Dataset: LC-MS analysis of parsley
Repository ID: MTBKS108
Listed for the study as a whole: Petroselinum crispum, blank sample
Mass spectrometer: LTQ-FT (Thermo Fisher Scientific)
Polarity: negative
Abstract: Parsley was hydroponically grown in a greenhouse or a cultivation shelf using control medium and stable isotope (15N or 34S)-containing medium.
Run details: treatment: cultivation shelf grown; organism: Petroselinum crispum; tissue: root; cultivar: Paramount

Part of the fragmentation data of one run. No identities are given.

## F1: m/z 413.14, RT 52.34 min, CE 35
209.05 = 100%
194.00 = 17%
179.10 = 9%

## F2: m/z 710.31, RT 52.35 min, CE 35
693.41 = 6%
692.35 = 5%
691.66 = 3%
666.38 = 6%
665.34 = 10%
564.37 = 100%
272.18 = 3%

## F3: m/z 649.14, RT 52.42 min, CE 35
631.44 = 17%
630.37 = 3%
607.22 = 45%
605.30 = 43%
604.32 = 10%
603.34 = 7%
589.22 = 40%
587.54 = 3%
517.03 = 8%
486.35 = 3%
473.33 = 9%
469.23 = 3%
376.19 = 7%
355.12 = 22%
313.21 = 100%
298.28 = 5%
297.17 = 5%
283.00 = 3%
272.09 = 19%
254.22 = 15%

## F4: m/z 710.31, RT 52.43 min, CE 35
693.38 = 9%
692.28 = 6%
666.44 = 10%
665.40 = 8%
564.33 = 100%
272.15 = 4%

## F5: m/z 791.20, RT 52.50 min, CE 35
747.24 = 100%

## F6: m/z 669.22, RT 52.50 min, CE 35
639.31 = 5%
417.25 = 6%
339.22 = 14%
327.12 = 9%
325.14 = 5%
324.16 = 4%
313.22 = 5%
311.09 = 100%
309.25 = 5%
296.13 = 3%
295.16 = 4%

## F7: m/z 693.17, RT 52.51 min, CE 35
675.24 = 78%
671.51 = 21%
659.98 = 28%
649.32 = 81%
648.47 = 78%
647.58 = 33%
607.50 = 44%
604.45 = 12%
564.32 = 22%
563.47 = 56%
531.35 = 13%
517.26 = 24%
516.53 = 61%
515.07 = 17%
499.33 = 45%
498.38 = 100%
497.09 = 93%
476.38 = 24%
465.31 = 24%
457.65 = 21%
423.35 = 14%
379.33 = 12%

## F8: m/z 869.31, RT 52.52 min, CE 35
851.36 = 64%
833.42 = 3%
825.45 = 11%
824.60 = 7%
807.27 = 11%
782.27 = 3%
740.24 = 58%
725.30 = 14%
722.41 = 4%
707.28 = 3%
689.51 = 7%
596.33 = 100%
578.28 = 9%
564.23 = 7%
562.08 = 6%
544.23 = 4%
518.13 = 5%
452.18 = 4%
420.38 = 7%
306.14 = 10%
304.18 = 5%
272.21 = 10%

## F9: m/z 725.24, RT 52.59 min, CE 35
367.17 = 100%
339.23 = 7%
327.13 = 9%
309.17 = 3%
223.00 = 5%
205.04 = 3%

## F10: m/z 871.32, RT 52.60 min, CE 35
853.39 = 45%
852.41 = 23%
827.36 = 8%
826.50 = 8%
808.29 = 3%
742.40 = 52%
741.39 = 15%
724.41 = 6%
598.38 = 47%
597.41 = 18%
596.58 = 6%
565.22 = 7%
564.22 = 100%
546.36 = 3%
435.39 = 3%
306.19 = 46%
291.19 = 5%
288.06 = 3%
272.20 = 22%
254.10 = 9%

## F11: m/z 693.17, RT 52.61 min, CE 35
678.34 = 20%
675.46 = 18%
674.52 = 100%
649.40 = 24%
648.13 = 70%
644.25 = 16%
632.49 = 15%
610.67 = 12%
572.92 = 18%
564.40 = 14%
563.15 = 30%
517.31 = 31%
498.20 = 32%
494.28 = 14%
487.38 = 13%
465.28 = 26%
454.81 = 20%
437.17 = 16%
403.35 = 28%
401.52 = 21%
306.09 = 16%
266.95 = 20%

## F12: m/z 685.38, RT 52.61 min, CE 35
667.47 = 3%
523.45 = 100%
522.67 = 22%
505.53 = 4%
477.51 = 15%

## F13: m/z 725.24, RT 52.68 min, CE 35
367.27 = 100%
339.26 = 8%
327.18 = 6%
309.19 = 4%
247.11 = 4%
223.12 = 6%
205.12 = 4%

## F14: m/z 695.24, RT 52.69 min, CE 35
677.32 = 3%
650.45 = 3%
339.19 = 11%
337.21 = 100%
327.20 = 7%

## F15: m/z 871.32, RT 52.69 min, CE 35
853.35 = 41%
852.30 = 10%
827.54 = 3%
826.70 = 4%
742.43 = 37%
741.54 = 14%
724.12 = 4%
598.28 = 34%
597.33 = 14%
596.37 = 4%
564.35 = 100%
546.26 = 3%
306.14 = 37%
291.33 = 6%
288.14 = 3%
272.19 = 16%
254.07 = 9%

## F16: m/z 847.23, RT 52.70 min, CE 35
803.42 = 100%
802.76 = 6%

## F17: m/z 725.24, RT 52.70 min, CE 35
368.27 = 15%
367.18 = 100%
339.14 = 5%
327.15 = 8%
223.07 = 6%
205.05 = 6%

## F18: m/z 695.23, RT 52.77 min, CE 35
339.23 = 9%
337.15 = 100%
327.21 = 6%
309.20 = 4%

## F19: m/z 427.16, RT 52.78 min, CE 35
412.14 = 4%
409.37 = 12%
383.26 = 9%
381.17 = 8%
369.22 = 12%
365.73 = 7%
353.33 = 7%
351.24 = 3%
347.21 = 3%
312.65 = 3%
307.40 = 4%
271.99 = 12%
223.16 = 100%
208.09 = 14%
193.05 = 11%
164.24 = 4%

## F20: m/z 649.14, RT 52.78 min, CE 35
631.44 = 16%
607.23 = 3%
605.08 = 13%
589.47 = 12%
587.43 = 8%
473.42 = 100%
313.19 = 8%

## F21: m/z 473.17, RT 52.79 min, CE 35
455.32 = 8%
454.41 = 3%
431.21 = 4%
429.26 = 8%
426.80 = 14%
413.25 = 12%
391.21 = 3%
342.12 = 4%
311.39 = 5%
307.24 = 8%
270.37 = 3%
269.14 = 100%
268.02 = 26%
241.12 = 9%
223.14 = 13%

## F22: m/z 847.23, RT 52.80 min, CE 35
803.33 = 100%

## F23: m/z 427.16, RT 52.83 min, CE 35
409.36 = 9%
383.30 = 11%
381.15 = 7%
369.47 = 5%
367.16 = 4%
365.35 = 5%
349.14 = 8%
335.24 = 5%
323.05 = 3%
223.05 = 100%
208.11 = 12%
193.15 = 6%

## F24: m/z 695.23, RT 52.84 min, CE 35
339.17 = 6%
337.26 = 100%
327.27 = 7%
309.18 = 3%

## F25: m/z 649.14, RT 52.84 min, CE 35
631.34 = 21%
607.30 = 5%
605.31 = 35%
589.48 = 13%
587.43 = 6%
473.40 = 100%
469.23 = 3%
354.87 = 4%
353.53 = 3%
313.14 = 15%

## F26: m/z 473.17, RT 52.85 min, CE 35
435.19 = 5%
431.48 = 6%
429.37 = 10%
427.24 = 14%
426.47 = 6%
413.23 = 22%
409.48 = 8%
387.28 = 10%
373.22 = 5%
343.42 = 11%
342.56 = 8%
324.99 = 5%
311.09 = 6%
306.23 = 10%
291.32 = 5%
270.05 = 13%
269.09 = 100%
268.12 = 26%
249.07 = 5%
241.13 = 13%
223.05 = 9%
202.93 = 9%

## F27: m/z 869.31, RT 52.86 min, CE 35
851.32 = 66%
833.28 = 5%
825.44 = 11%
807.45 = 9%
740.39 = 72%
725.34 = 11%
722.43 = 6%
707.35 = 3%
663.41 = 4%
596.24 = 100%
578.12 = 4%
564.27 = 7%
562.31 = 66%
420.34 = 4%
332.19 = 3%
323.29 = 6%
306.19 = 19%
304.20 = 5%
288.11 = 3%
275.27 = 6%
272.25 = 26%
254.17 = 4%

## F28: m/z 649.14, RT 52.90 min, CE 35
631.40 = 34%
613.47 = 5%
607.15 = 6%
605.40 = 60%
604.65 = 23%
603.60 = 4%
589.23 = 26%
588.13 = 4%
587.30 = 8%
557.35 = 3%
527.53 = 4%
473.48 = 100%
469.25 = 5%
455.54 = 6%
451.22 = 4%
437.32 = 4%
417.45 = 4%
313.19 = 20%
297.16 = 3%

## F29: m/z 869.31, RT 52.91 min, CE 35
851.33 = 87%
833.46 = 6%
825.44 = 10%
824.75 = 5%
807.43 = 4%
740.42 = 72%
725.36 = 12%
722.25 = 10%
678.31 = 4%
596.26 = 100%
578.32 = 7%
564.35 = 6%
562.25 = 88%
544.36 = 4%
467.35 = 7%
420.31 = 7%
307.25 = 4%
306.18 = 22%
304.11 = 6%
289.09 = 5%
272.05 = 19%
254.10 = 10%

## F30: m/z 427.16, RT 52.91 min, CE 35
410.28 = 7%
409.04 = 11%
408.28 = 5%
406.78 = 3%
400.86 = 4%
383.34 = 15%
381.23 = 9%
376.25 = 4%
369.48 = 5%
339.21 = 5%
297.06 = 6%
291.40 = 4%
265.06 = 4%
241.33 = 8%
223.18 = 100%
218.98 = 4%
208.03 = 20%
193.04 = 7%
178.11 = 4%

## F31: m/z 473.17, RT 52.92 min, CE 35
458.22 = 6%
455.13 = 4%
431.37 = 7%
427.28 = 8%
413.27 = 21%
386.24 = 4%
377.26 = 3%
343.28 = 8%
270.17 = 14%
269.08 = 100%
268.12 = 22%
240.98 = 5%
231.24 = 4%
223.17 = 8%
215.21 = 6%
191.19 = 5%

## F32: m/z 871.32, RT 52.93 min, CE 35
853.45 = 62%
852.42 = 55%
827.36 = 10%
826.33 = 15%
808.38 = 6%
807.42 = 6%
742.36 = 70%
741.33 = 48%
740.31 = 11%
726.51 = 9%
598.25 = 35%
597.30 = 65%
596.25 = 21%
564.41 = 100%
563.34 = 64%
562.26 = 31%
308.22 = 6%
307.13 = 14%
306.11 = 57%
273.14 = 8%
272.14 = 30%
254.21 = 10%

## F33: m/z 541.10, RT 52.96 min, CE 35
523.07 = 6%
497.35 = 5%
379.19 = 100%
361.38 = 4%
204.02 = 10%
203.14 = 11%
185.01 = 4%

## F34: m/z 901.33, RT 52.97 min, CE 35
883.44 = 63%
869.28 = 13%
865.35 = 7%
857.52 = 10%
856.78 = 5%
851.39 = 3%
839.35 = 9%
772.42 = 70%
754.17 = 9%
740.28 = 4%
720.05 = 4%
628.33 = 100%
610.40 = 8%
596.41 = 27%
595.80 = 6%
594.29 = 16%
499.33 = 3%
357.21 = 3%
323.15 = 5%
306.16 = 34%
272.19 = 11%
254.27 = 6%

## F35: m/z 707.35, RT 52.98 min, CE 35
689.53 = 68%
671.45 = 9%
633.49 = 11%
531.40 = 100%
495.41 = 34%
457.48 = 21%

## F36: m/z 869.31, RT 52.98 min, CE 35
852.40 = 24%
851.31 = 55%
825.40 = 18%
807.14 = 4%
741.31 = 16%
740.30 = 66%
725.46 = 7%
597.33 = 20%
596.23 = 73%
578.25 = 6%
564.37 = 11%
563.26 = 18%
562.22 = 100%
544.24 = 4%
323.12 = 7%
307.20 = 8%
306.20 = 30%
304.07 = 7%
275.19 = 7%
273.23 = 4%
272.09 = 23%
254.10 = 9%

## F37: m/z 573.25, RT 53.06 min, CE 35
557.90 = 15%
555.29 = 38%
553.58 = 9%
544.04 = 6%
532.29 = 16%
529.22 = 100%
527.27 = 18%
513.19 = 21%
511.58 = 14%
487.25 = 55%
485.09 = 9%
471.40 = 7%
464.30 = 8%
451.18 = 8%
449.85 = 9%
441.41 = 7%
409.34 = 7%
397.06 = 9%
357.67 = 7%
323.09 = 7%
274.37 = 12%
254.28 = 9%

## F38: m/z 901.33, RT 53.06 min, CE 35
883.38 = 72%
882.39 = 4%
871.75 = 3%
869.23 = 10%
865.32 = 11%
856.74 = 10%
853.40 = 3%
851.25 = 6%
838.60 = 4%
772.33 = 77%
740.40 = 6%
628.30 = 100%
610.28 = 7%
596.23 = 28%
594.25 = 24%
564.33 = 5%
323.26 = 8%
321.16 = 6%
306.12 = 36%
304.11 = 12%
272.10 = 19%
254.14 = 7%

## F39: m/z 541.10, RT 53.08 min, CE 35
523.03 = 5%
510.99 = 4%
499.30 = 17%
498.43 = 29%
497.46 = 20%
496.20 = 7%
495.29 = 7%
480.22 = 5%
395.17 = 5%
388.32 = 4%
379.11 = 93%
246.02 = 8%
244.91 = 15%
205.13 = 17%
204.12 = 62%
203.05 = 100%
159.99 = 8%

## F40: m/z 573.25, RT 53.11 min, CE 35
565.34 = 15%
555.49 = 58%
554.78 = 47%
553.40 = 20%
542.29 = 18%
539.30 = 29%
529.25 = 100%
527.48 = 22%
513.38 = 16%
512.36 = 18%
511.49 = 36%
501.53 = 29%
487.37 = 27%
477.25 = 17%
467.08 = 26%
443.29 = 14%
421.20 = 21%
399.18 = 22%
387.03 = 17%
382.97 = 26%
333.25 = 16%
173.19 = 22%

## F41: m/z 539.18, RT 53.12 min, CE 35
497.25 = 38%
479.39 = 6%
245.06 = 10%
203.06 = 100%
159.97 = 5%

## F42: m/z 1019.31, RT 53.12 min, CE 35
1001.41 = 100%
1000.61 = 63%
989.21 = 11%
975.50 = 59%
933.89 = 9%
895.81 = 9%
889.51 = 25%
869.27 = 25%
827.40 = 8%
779.88 = 11%
765.64 = 9%
749.42 = 22%
735.58 = 7%
688.46 = 22%
682.02 = 39%
611.35 = 17%
580.34 = 17%
545.27 = 22%
518.53 = 17%
466.36 = 13%
442.55 = 8%
406.39 = 9%

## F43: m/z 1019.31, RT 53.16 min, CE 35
1005.07 = 11%
1001.69 = 100%
1000.41 = 33%
985.46 = 12%
982.71 = 13%
975.39 = 24%
959.70 = 12%
947.35 = 9%
933.46 = 22%
891.29 = 22%
874.81 = 13%
837.19 = 12%
823.66 = 28%
809.37 = 10%
721.39 = 10%
711.33 = 16%
707.74 = 14%
669.76 = 11%
665.26 = 11%
592.39 = 9%
463.62 = 10%
413.66 = 35%

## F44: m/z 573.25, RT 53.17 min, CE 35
555.27 = 100%
553.62 = 39%
541.48 = 29%
539.29 = 52%
528.85 = 27%
527.40 = 59%
525.69 = 26%
515.37 = 27%
510.35 = 24%
509.28 = 34%
477.26 = 54%
474.48 = 33%
473.58 = 25%
469.23 = 31%
458.47 = 36%
435.72 = 33%
425.32 = 35%
413.47 = 46%
375.34 = 24%
367.34 = 32%
338.39 = 24%
253.94 = 26%

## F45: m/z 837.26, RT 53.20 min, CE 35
807.31 = 87%
687.33 = 18%
669.22 = 7%
639.32 = 14%
625.31 = 7%
525.26 = 100%
511.28 = 18%
495.28 = 7%
463.16 = 21%
311.19 = 59%

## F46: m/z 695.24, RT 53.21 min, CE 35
678.47 = 4%
677.36 = 21%
676.36 = 18%
565.36 = 5%
548.27 = 20%
339.20 = 10%
337.16 = 100%
327.22 = 7%
272.16 = 7%
254.09 = 5%

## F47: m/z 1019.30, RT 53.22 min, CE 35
1001.59 = 31%
1000.50 = 27%
996.84 = 60%
989.57 = 12%
976.67 = 20%
974.61 = 67%
973.53 = 12%
959.74 = 41%
957.07 = 21%
953.75 = 54%
947.56 = 11%
921.00 = 100%
879.35 = 12%
779.02 = 11%
757.47 = 15%
728.25 = 45%
661.86 = 20%
539.17 = 20%
505.35 = 10%
479.23 = 6%
435.26 = 28%

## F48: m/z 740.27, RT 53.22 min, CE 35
722.21 = 47%
704.25 = 11%
696.23 = 6%
640.45 = 12%
622.25 = 100%
618.43 = 5%
604.19 = 21%
586.31 = 10%
564.39 = 12%
563.32 = 5%
560.37 = 6%
546.26 = 10%
545.35 = 8%
486.14 = 9%
468.18 = 74%
450.18 = 8%
424.34 = 9%
315.31 = 6%
306.13 = 67%
288.15 = 9%
272.26 = 8%
254.07 = 7%

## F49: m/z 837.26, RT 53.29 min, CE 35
807.31 = 100%
687.41 = 17%
669.33 = 8%
655.42 = 4%
639.31 = 14%
625.26 = 8%
525.26 = 100%
511.34 = 14%
495.26 = 9%
463.28 = 24%
327.20 = 6%
311.16 = 66%

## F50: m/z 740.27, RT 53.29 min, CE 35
722.23 = 39%
704.35 = 15%
696.28 = 5%
692.36 = 4%
680.17 = 4%
660.44 = 4%
642.41 = 4%
640.41 = 18%
622.25 = 100%
619.36 = 5%
617.95 = 4%
604.27 = 21%
586.28 = 13%
564.00 = 5%
560.42 = 12%
486.39 = 6%
468.15 = 73%
424.24 = 12%
315.24 = 8%
306.14 = 71%
288.24 = 5%
254.05 = 8%

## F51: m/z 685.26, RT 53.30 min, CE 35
667.31 = 40%
623.39 = 5%
564.28 = 100%
546.29 = 4%
523.44 = 20%
477.54 = 4%
272.12 = 8%

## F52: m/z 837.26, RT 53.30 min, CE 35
808.36 = 33%
807.24 = 95%
688.35 = 7%
687.27 = 16%
669.28 = 8%
655.35 = 6%
640.28 = 4%
639.22 = 13%
625.24 = 6%
526.32 = 26%
525.22 = 100%
512.22 = 6%
511.26 = 22%
495.19 = 10%
464.26 = 5%
463.19 = 24%
327.17 = 4%
312.21 = 7%
311.11 = 69%

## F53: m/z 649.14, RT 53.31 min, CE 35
631.42 = 33%
630.37 = 8%
607.21 = 13%
605.24 = 100%
603.25 = 12%
602.44 = 6%
587.63 = 5%
581.57 = 8%
577.37 = 11%
575.24 = 6%
501.89 = 15%
481.32 = 8%
473.52 = 35%
472.83 = 7%
469.34 = 13%
457.30 = 10%
439.26 = 7%
313.04 = 26%
306.15 = 8%
297.70 = 5%
283.19 = 6%
203.26 = 8%

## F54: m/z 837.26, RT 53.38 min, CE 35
807.33 = 91%
687.33 = 19%
669.26 = 9%
655.30 = 4%
639.25 = 17%
625.40 = 6%
525.29 = 100%
511.40 = 22%
495.30 = 10%
463.23 = 19%
327.27 = 4%
311.13 = 60%

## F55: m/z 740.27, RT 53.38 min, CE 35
722.32 = 75%
721.64 = 10%
704.30 = 38%
695.42 = 11%
692.40 = 13%
680.17 = 22%
678.33 = 10%
660.44 = 9%
640.32 = 25%
622.28 = 100%
604.35 = 26%
586.34 = 16%
564.19 = 45%
486.29 = 11%
468.27 = 64%
467.49 = 13%
424.27 = 12%
415.34 = 13%
306.18 = 78%
288.09 = 12%
272.21 = 16%
254.19 = 11%

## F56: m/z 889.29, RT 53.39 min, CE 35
871.29 = 60%
859.29 = 100%
695.37 = 89%
693.36 = 11%
582.40 = 3%
531.33 = 31%
513.31 = 14%
501.27 = 17%
453.11 = 4%
441.12 = 5%
397.23 = 4%
387.22 = 4%
377.23 = 4%
369.26 = 6%
357.15 = 4%
339.24 = 12%
337.13 = 16%
327.23 = 10%
325.26 = 4%
309.14 = 5%
306.07 = 7%

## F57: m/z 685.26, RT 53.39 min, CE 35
667.28 = 38%
623.36 = 4%
564.35 = 89%
546.26 = 3%
523.48 = 100%
522.67 = 10%
505.44 = 4%
477.49 = 13%
435.30 = 4%
272.16 = 8%
254.07 = 3%

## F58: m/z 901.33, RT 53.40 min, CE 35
883.22 = 49%
869.40 = 26%
837.29 = 9%
772.35 = 55%
754.41 = 5%
740.27 = 5%
628.39 = 100%
610.28 = 5%
596.31 = 30%
594.20 = 19%
499.48 = 4%
323.34 = 7%
321.29 = 11%
306.13 = 20%
304.11 = 5%
272.04 = 11%
254.14 = 3%

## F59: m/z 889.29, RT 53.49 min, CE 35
871.33 = 59%
859.33 = 100%
760.22 = 3%
747.35 = 4%
735.26 = 9%
695.28 = 81%
693.29 = 8%
582.11 = 4%
564.14 = 3%
531.18 = 30%
513.19 = 10%
501.19 = 15%
441.02 = 4%
387.15 = 4%
377.16 = 4%
369.13 = 8%
339.22 = 12%
337.17 = 19%
327.18 = 8%
325.26 = 4%
309.17 = 6%
306.05 = 8%

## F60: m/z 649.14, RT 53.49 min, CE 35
631.40 = 13%
630.51 = 6%
605.24 = 100%
589.37 = 5%
585.74 = 4%
532.18 = 5%
480.35 = 3%
473.46 = 6%
458.16 = 5%
384.96 = 3%
337.34 = 5%
313.27 = 8%
298.44 = 5%

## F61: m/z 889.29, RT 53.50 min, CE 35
872.32 = 33%
871.29 = 64%
860.33 = 43%
859.33 = 100%
735.26 = 4%
696.43 = 33%
695.30 = 92%
616.34 = 5%
532.31 = 6%
531.23 = 42%
513.23 = 8%
502.29 = 5%
501.24 = 18%
441.19 = 8%
369.26 = 7%
357.17 = 5%
339.28 = 12%
337.23 = 23%
327.36 = 7%
325.23 = 7%
309.22 = 5%
306.15 = 11%

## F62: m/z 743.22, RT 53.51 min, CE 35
699.26 = 48%
563.32 = 13%
545.22 = 100%
431.16 = 3%
269.08 = 4%

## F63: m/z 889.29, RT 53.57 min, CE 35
871.32 = 62%
859.36 = 100%
735.30 = 6%
695.36 = 90%
693.22 = 4%
584.32 = 4%
582.18 = 6%
531.17 = 36%
513.24 = 11%
501.23 = 21%
441.29 = 4%
387.18 = 5%
369.16 = 8%
357.15 = 5%
355.25 = 5%
339.23 = 14%
337.13 = 20%
327.24 = 11%
325.24 = 6%
309.19 = 5%
306.02 = 9%
304.04 = 3%
